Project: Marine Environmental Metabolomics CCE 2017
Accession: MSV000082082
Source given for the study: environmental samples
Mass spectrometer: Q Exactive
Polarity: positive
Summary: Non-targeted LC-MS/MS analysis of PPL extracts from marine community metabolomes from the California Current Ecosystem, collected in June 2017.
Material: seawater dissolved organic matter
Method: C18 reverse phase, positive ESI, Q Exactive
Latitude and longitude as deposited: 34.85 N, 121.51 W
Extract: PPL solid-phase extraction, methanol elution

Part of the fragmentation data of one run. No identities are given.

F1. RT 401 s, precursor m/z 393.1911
93.0702	17
107.0858	19
119.0860	18
133.1013	18
157.1017	19
227.1434	17
269.1544	17
283.1687	23
301.1796	16
311.1643	30
315.1588	20
329.1753	42
339.1597	19
347.1863	27
357.1701	34
375.1419	21
375.1811	63
393.1901	100

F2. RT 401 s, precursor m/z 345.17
107.0858	7
145.1015	5
157.1014	6
183.1174	6
185.1328	6
211.1487	6
239.1430	7
253.1593	7
271.1684	6
281.1538	10
281.1899	27
285.1493	6
299.1640	14
299.2007	6
309.1479	7
327.1595	18
327.1965	7
345.1687	100

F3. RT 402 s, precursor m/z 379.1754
107.0857	18
119.0857	19
145.1012	17
213.1277	17
255.1384	24
269.1540	26
273.1485	23
297.1485	26
301.1439	20
315.1589	57
315.1953	16
319.1533	16
325.1434	20
333.1689	34
343.1548	42
343.1913	16
361.1653	58
379.1744	100

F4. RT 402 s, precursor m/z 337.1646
107.0858	23
119.0857	24
121.1010	21
159.1170	23
171.1170	20
185.1327	26
227.1435	29
231.1384	34
245.1538	46
255.1386	39
259.1327	22
273.1489	65
291.1594	48
301.1430	38
301.1797	21
319.1544	87
319.1908	21
337.1639	100

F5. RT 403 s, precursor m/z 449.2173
93.0700	54
95.0857	77
107.0857	94
119.0859	70
123.0808	60
133.1017	55
145.1012	70
151.0756	57
159.1167	55
173.0964	69
349.1788	62
367.1941	86
385.1634	60
385.2058	97
413.1972	84
431.1682	100
431.2125	80
447.3480	70

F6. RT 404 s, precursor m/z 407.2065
107.0858	42
119.0858	47
121.1013	40
133.1013	48
161.0967	44
197.1328	43
297.1484	47
297.1847	44
325.1436	45
325.1800	78
343.1563	66
343.1859	61
353.1753	39
361.1653	63
371.1466	51
371.1871	73
389.1534	100
389.2034	76

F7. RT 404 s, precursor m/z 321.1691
107.0857	12
119.0856	10
133.1013	10
145.1017	10
157.1014	10
159.1171	14
171.1175	10
173.1330	11
215.1435	12
229.1588	10
243.1386	10
257.1539	32
261.1495	13
275.1646	27
285.1490	19
303.1228	11
303.1592	36
321.1687	100

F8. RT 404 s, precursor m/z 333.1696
107.0858	14
119.0856	15
157.1012	16
171.1175	13
185.1325	14
213.1282	12
227.1431	12
241.1586	15
269.1174	14
269.1545	29
273.1491	14
287.1285	13
287.1644	33
297.1486	19
315.1226	16
315.1590	53
315.1959	16
333.1695	100

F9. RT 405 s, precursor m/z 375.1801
95.0860	6
107.0859	8
131.0856	6
145.1014	8
183.1172	6
255.1379	6
269.1533	9
283.1699	10
311.1646	14
315.1589	6
329.1386	8
329.1757	14
339.1583	7
339.1972	7
357.1333	6
357.1698	26
357.2087	10
375.1792	100

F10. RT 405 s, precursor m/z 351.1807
107.0856	32
119.0858	36
121.1012	54
145.1013	28
157.1012	31
159.1175	28
171.1173	39
231.1386	32
241.1595	28
245.1537	35
259.1699	40
269.1538	46
273.1485	29
287.1642	82
305.1748	48
315.1587	60
333.1698	100
351.1799	88

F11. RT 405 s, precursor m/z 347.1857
159.1170	15
171.1170	14
173.1333	15
201.1280	21
227.1071	14
229.1230	22
241.1595	18
255.1743	16
269.1539	18
283.1333	15
283.1693	40
287.1641	22
301.1427	16
301.1795	28
311.1640	38
329.1379	19
329.1748	61
347.1849	100

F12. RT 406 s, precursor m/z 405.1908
107.0857	9
109.0649	11
119.0857	11
123.0806	10
157.1016	11
171.1172	9
173.1327	10
295.1687	10
299.1638	13
313.1794	14
323.1648	13
327.1597	11
341.1755	21
345.1709	13
359.1862	19
369.1701	21
387.1798	33
405.1898	100

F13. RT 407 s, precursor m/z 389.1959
107.0858	8
109.0650	7
145.1013	7
157.1016	8
171.0806	9
201.1271	8
283.1688	12
307.1686	9
311.1638	9
325.1431	9
325.1802	22
329.1749	18
343.1545	10
343.1917	14
353.1750	22
371.1445	13
371.1871	28
389.1959	100

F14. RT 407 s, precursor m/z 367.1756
107.0857	46
119.0858	53
121.1013	38
137.0965	33
145.1015	37
187.1123	38
187.1484	56
247.1693	44
257.1538	50
275.1642	36
285.1489	47
303.1593	82
307.1528	34
321.1687	38
331.1542	63
331.1916	36
349.1652	87
367.1781	100

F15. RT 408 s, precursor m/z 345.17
157.1013	5
159.1169	4
171.1170	5
187.1120	4
211.1488	4
225.1277	4
239.1442	5
253.1594	5
271.1681	4
281.1180	4
281.1534	10
285.1485	5
299.1639	12
309.1481	6
327.1219	5
327.1593	22
327.1968	6
345.1684	100

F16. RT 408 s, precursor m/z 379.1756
107.0858	18
121.1016	17
133.1015	18
157.1012	18
255.1374	19
269.1540	25
273.1487	18
287.1637	25
297.1487	29
301.1435	18
315.1586	46
315.1956	18
319.1539	23
333.1701	42
343.1546	36
361.1650	58
361.2032	21
379.1719	100

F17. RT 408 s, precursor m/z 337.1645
119.0859	25
145.1010	22
159.1168	21
171.1169	20
203.1067	20
213.1276	21
217.1229	21
227.1436	24
231.1376	30
245.1537	35
255.1383	24
259.1335	23
273.1487	69
291.1592	46
301.1432	44
319.1541	68
319.1907	29
337.1638	100

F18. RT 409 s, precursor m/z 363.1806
107.0854	11
133.1010	11
157.1017	13
171.1174	12
239.1439	14
243.1383	12
253.1591	15
257.1536	18
271.1691	21
281.1536	18
285.1485	15
299.1636	37
303.1592	11
317.1752	32
327.1592	33
345.1334	10
345.1708	49
363.1796	100

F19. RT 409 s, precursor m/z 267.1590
81.0701	4
119.0856	6
123.0805	8
133.1014	4
151.0756	100
165.0914	4
181.0861	7
189.1277	32
193.0862	52
203.1437	5
207.1383	7
211.0968	32
221.1536	5
231.1383	7
249.1487	52
267.1588	90

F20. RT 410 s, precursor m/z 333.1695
107.0856	13
119.0859	13
121.1011	13
145.1012	17
157.1021	19
159.1168	14
171.1169	16
227.1429	13
241.1591	18
249.1349	17
269.1535	29
273.1485	13
287.1642	35
297.1486	14
315.1223	13
315.1590	48
315.1958	13
333.1692	100

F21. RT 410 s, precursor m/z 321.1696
119.0860	16
123.0808	17
145.1013	16
157.1017	17
159.1169	17
173.1331	16
187.1120	17
201.1279	16
215.1432	22
217.1233	16
229.1585	17
243.1382	29
257.1539	43
261.1484	26
275.1646	41
285.1486	36
303.1592	64
321.1694	100

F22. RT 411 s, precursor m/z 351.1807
107.0855	31
133.1015	35
145.1011	29
159.1176	37
171.1168	30
185.1327	32
227.1436	29
231.1388	33
241.1587	38
245.1546	30
259.1685	43
269.1535	34
273.1490	29
287.1642	82
305.1748	56
315.1592	58
333.1699	100
351.1803	92

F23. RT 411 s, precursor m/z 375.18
107.0859	9
119.0859	9
133.1015	8
135.0806	7
171.1174	7
223.1487	7
265.1588	7
269.1535	8
283.1693	14
293.1525	7
311.1642	15
329.1755	17
339.1588	7
339.1971	8
357.1334	7
357.1695	25
357.2078	12
375.1790	100

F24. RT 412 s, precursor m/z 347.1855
119.0853	14
157.1013	13
171.1165	16
185.1328	11
223.1487	13
227.1431	12
241.1594	16
255.1753	20
269.1535	20
283.1335	14
283.1690	38
287.1642	16
301.1427	13
301.1795	31
311.1634	19
329.1373	22
329.1746	49
347.1850	100

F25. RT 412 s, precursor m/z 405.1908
81.0702	10
95.0857	10
107.0857	12
109.1015	10
145.1012	10
159.1173	10
161.0964	10
197.1332	11
211.1122	10
295.1692	10
313.1788	10
323.1642	14
341.1754	26
343.1899	12
359.1861	17
369.1708	21
387.1812	36
405.1902	100

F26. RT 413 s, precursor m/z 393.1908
107.0856	26
119.0853	24
133.1013	25
145.1011	28
157.1017	25
173.0965	24
283.1686	38
287.1639	24
301.1426	24
311.1637	45
315.1586	27
329.1368	23
329.1750	63
347.1867	29
357.1704	50
375.1395	32
375.1799	60
393.1944	100

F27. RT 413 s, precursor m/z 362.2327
93.0700	34
95.0857	13
107.0857	22
111.0805	16
119.0855	15
121.1013	18
136.1122	36
147.0806	14
150.1277	15
154.1227	12
161.0962	14
162.1277	14
174.1275	15
178.1228	37
180.1384	11
206.1542	23
344.2228	46
362.2336	100

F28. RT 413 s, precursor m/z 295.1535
97.0285	31
111.0442	28
121.1013	91
145.1012	28
161.1328	35
173.0964	31
175.1121	32
185.1320	21
189.1275	40
191.1069	46
207.1383	36
213.1278	38
217.1223	23
231.1381	100
249.1478	40
259.1328	75
277.1432	89
295.1532	48

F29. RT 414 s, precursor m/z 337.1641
145.1015	28
159.1169	29
161.0963	25
171.1169	26
185.1326	26
227.1432	31
231.1383	37
245.1533	46
255.1386	35
259.1331	31
273.1487	73
273.1846	25
277.1433	25
291.1590	64
301.1428	56
319.1541	81
319.1905	35
337.1635	100

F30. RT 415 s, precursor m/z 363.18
107.0856	13
119.0856	13
145.1012	10
157.1016	11
159.1170	12
171.1170	12
187.1114	11
257.1536	13
271.1690	23
281.1528	18
285.1483	13
299.1639	31
303.1588	13
317.1747	24
327.1587	28
345.1327	10
345.1698	52
363.1791	100

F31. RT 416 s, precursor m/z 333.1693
81.0701	13
133.1010	14
145.1012	14
157.1014	15
185.1332	15
199.1120	13
227.1432	16
241.1586	17
245.1533	13
255.1382	18
269.1536	35
273.1483	15
287.1640	37
297.1483	22
297.1841	15
315.1587	55
315.1956	17
333.1689	100

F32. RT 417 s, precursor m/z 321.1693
95.0858	16
121.1012	16
145.1014	18
159.1169	17
161.0961	16
171.1170	16
173.0962	17
173.1327	20
175.1120	19
215.1438	23
229.1589	21
243.1373	21
257.1535	43
261.1488	30
275.1642	44
285.1485	28
303.1587	76
321.1689	100

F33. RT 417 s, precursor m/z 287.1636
83.0494	19
119.0856	8
133.1012	8
157.1013	9
159.1170	9
161.0960	22
171.1171	9
185.0965	8
187.1119	7
199.1119	9
199.1484	8
203.1066	18
227.1434	10
241.1586	12
245.1537	46
259.1704	12
269.1542	19
287.1642	100

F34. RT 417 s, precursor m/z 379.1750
107.0855	24
109.0649	21
119.0856	19
159.1171	20
171.1169	25
185.1329	20
255.1387	22
269.1536	25
273.1477	22
287.1642	21
297.1476	34
315.1588	47
315.1959	25
333.1698	44
343.1542	42
361.1648	65
361.2024	35
379.1716	100

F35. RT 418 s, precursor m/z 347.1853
121.1012	9
157.1016	8
171.1167	13
183.1169	9
241.1219	11
241.1593	8
255.1373	10
255.1743	10
269.1539	8
283.1332	8
283.1691	19
287.1642	8
301.1433	16
301.1798	24
311.1639	21
329.1379	18
329.1748	41
347.1845	100

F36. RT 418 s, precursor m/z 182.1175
122.0965	7
150.0915	100
182.1175	14

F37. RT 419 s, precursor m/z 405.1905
95.0855	10
119.0859	8
121.1017	9
123.0803	8
133.1017	8
159.1174	8
197.1328	9
281.1532	8
299.1626	12
313.1795	8
323.1639	8
341.1753	17
341.2120	10
359.1862	14
369.1676	14
387.1802	28
387.2200	9
405.1898	100

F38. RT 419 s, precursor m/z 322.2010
93.0699	1
107.0857	1
121.0649	13
124.0758	7
133.1015	1
138.0913	5
168.1022	1
192.1388	3
220.1334	5
222.1499	2
238.1430	3
258.1559	1
276.1652	2
286.1809	5
287.1643	1
304.1610	2
304.1906	27
322.2016	100

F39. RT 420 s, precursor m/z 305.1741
81.0700	17
109.0650	15
145.1014	19
157.1020	16
159.1168	25
171.1166	17
173.1330	17
185.1328	21
203.1076	16
227.1433	19
241.1592	21
245.1530	21
259.1346	20
259.1689	38
269.1536	24
287.1281	24
287.1642	56
305.1742	100

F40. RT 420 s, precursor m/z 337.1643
79.0545	44
81.0701	45
91.0542	53
93.0702	51
107.0858	44
119.0856	59
131.0855	44
133.1012	49
145.1013	53
147.0806	47
163.1119	48
227.1438	48
245.1540	91
273.1487	91
291.1592	71
319.1541	100
319.1900	55
337.1638	100

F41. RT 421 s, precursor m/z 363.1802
145.1012	15
171.1172	16
211.1477	13
239.1425	12
243.1371	14
253.1595	15
257.1531	18
271.1690	23
281.1531	23
285.1480	12
299.1639	42
301.1764	12
303.1582	14
317.1741	42
327.1587	28
345.1697	50
345.2071	17
363.1789	100

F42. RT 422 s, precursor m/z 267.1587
81.0698	20
95.0857	22
107.0856	24
119.0856	28
121.1010	27
133.1014	21
147.1168	26
151.0754	32
161.1325	27
175.1482	22
189.1269	21
191.1432	46
193.0862	45
203.1434	24
221.1534	26
231.1377	36
249.1486	66
267.1590	100

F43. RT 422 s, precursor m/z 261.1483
97.0650	26
109.0649	33
131.0856	11
145.1013	12
147.0809	16
157.1011	12
159.1175	12
173.0959	11
173.1327	13
187.1116	10
187.1480	14
197.1329	12
201.1275	10
215.1071	11
215.1432	32
243.0994	15
243.1378	43
261.1487	100

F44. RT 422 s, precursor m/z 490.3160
95.0856	5
110.0965	68
416.3165	6
472.2397	3
472.3047	36
490.3167	100

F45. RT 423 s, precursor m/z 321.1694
145.1009	19
157.1014	15
159.1168	17
161.0962	16
173.1331	18
187.1488	15
201.1273	16
215.1428	18
217.1227	14
229.1597	20
243.1382	18
257.1537	44
261.1487	21
275.1641	44
285.1486	33
303.1215	14
303.1587	68
321.1687	100

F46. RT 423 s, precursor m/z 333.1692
136.0758	16
159.1174	16
171.1169	24
173.1326	51
185.1323	35
187.1479	24
225.1636	30
227.1797	31
241.1588	20
243.1744	47
259.1695	25
269.1536	33
271.1682	16
287.1643	47
297.1479	20
315.1587	49
315.1956	16
333.1687	100

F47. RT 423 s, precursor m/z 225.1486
81.0700	5
85.0649	7
95.0855	8
99.0440	7
107.0856	12
109.1013	100
113.0597	6
119.0856	6
121.1012	15
127.1117	6
131.0856	8
147.1169	20
149.0962	28
161.1326	7
165.1276	13
189.1274	17
207.1380	20
225.1485	35

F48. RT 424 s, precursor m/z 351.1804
101.0598	100
119.0856	33
121.1010	28
159.1172	30
165.0909	26
171.1170	30
185.1327	26
227.1428	26
241.1603	25
245.1542	37
259.1691	32
269.1536	33
273.1488	27
287.1641	72
305.1748	42
315.1584	55
333.1697	80
351.1810	71

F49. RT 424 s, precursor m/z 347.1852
107.0858	8
119.0856	7
145.1016	8
157.1022	8
159.1176	7
227.1073	6
241.1590	6
255.1371	7
255.1749	8
283.1327	8
283.1694	18
287.1644	9
301.1430	9
301.1800	18
311.1639	13
329.1378	13
329.1745	29
347.1843	100

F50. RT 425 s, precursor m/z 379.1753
107.0855	19
119.0856	21
133.1014	21
149.0963	20
171.1169	20
173.0961	21
269.1534	24
273.1485	19
287.1635	29
297.1482	37
315.1586	52
315.1962	20
333.1698	41
343.1537	33
343.1916	27
361.1646	57
361.2026	27
379.1700	100

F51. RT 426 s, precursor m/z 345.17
107.0858	6
119.0856	5
157.1014	6
159.1169	5
171.1169	6
183.1172	4
197.1333	5
211.1486	5
239.1445	5
253.1594	6
271.1701	5
281.1540	8
299.1638	12
299.2006	4
309.1485	5
327.1588	18
327.1965	8
345.1685	100

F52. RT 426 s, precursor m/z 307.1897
109.0650	8
119.0857	4
123.0805	14
127.0755	4
145.1012	5
151.0755	100
189.1275	30
207.1382	44
231.1380	4
233.1177	5
249.1485	5
251.1278	4
271.1694	6
289.1434	5
289.1797	15
307.1899	26

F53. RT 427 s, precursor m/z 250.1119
134.0462	4
182.0497	100
194.0496	15
250.1121	63

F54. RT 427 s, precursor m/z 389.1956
107.0857	9
109.1015	8
119.0857	8
121.1016	7
135.0804	8
197.1323	8
209.1324	8
269.1543	8
283.1686	11
297.1843	8
307.1694	10
311.1627	8
325.1800	18
343.1910	16
353.1752	12
371.1472	12
371.1859	29
389.1953	100

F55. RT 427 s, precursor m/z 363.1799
109.0650	11
145.1014	11
157.1013	11
171.1165	14
211.1484	10
239.1437	12
253.1588	12
257.1525	15
271.1689	22
281.1535	17
285.1482	14
299.1639	36
303.1579	15
317.1749	24
327.1590	24
345.1700	51
345.2076	10
363.1786	100

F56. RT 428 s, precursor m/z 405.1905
95.0856	10
107.0856	12
119.0857	12
121.1012	12
123.0806	9
133.1012	12
145.1012	10
281.1539	9
295.1686	12
299.1645	10
313.1794	12
323.1641	12
341.1754	24
359.1857	20
369.1665	15
387.1798	32
387.2204	10
405.1899	100

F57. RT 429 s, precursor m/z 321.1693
107.0857	16
119.0859	15
133.1010	19
145.1015	15
157.1013	17
159.1167	20
161.0962	15
173.1329	22
215.1428	21
229.1588	16
243.1384	17
257.1536	33
261.1483	17
275.1643	37
285.1483	27
303.1588	59
303.1947	17
321.1689	100

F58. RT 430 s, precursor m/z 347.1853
107.0856	11
121.1015	9
157.1012	13
159.1173	9
185.1326	10
199.1123	10
241.1219	9
241.1590	10
255.1377	9
255.1746	10
283.1688	26
287.1644	14
301.1436	10
301.1796	33
311.1637	20
329.1382	16
329.1747	47
347.1846	100

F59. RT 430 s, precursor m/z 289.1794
85.0649	13
135.0806	10
147.0807	8
171.1169	11
173.0963	8
175.0754	10
185.1328	12
187.1121	16
189.1275	14
201.1275	10
205.1226	17
213.1276	25
219.1383	14
229.1567	18
231.1382	76
247.1672	10
271.1691	35
289.1796	100

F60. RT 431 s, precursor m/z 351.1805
119.0857	25
133.1013	24
145.1011	32
157.1013	26
171.1166	28
199.1485	24
227.1423	27
231.1368	30
241.1593	26
245.1531	27
259.1691	41
269.1533	37
273.1491	31
287.1640	68
305.1743	65
315.1588	56
333.1696	100
351.1791	85
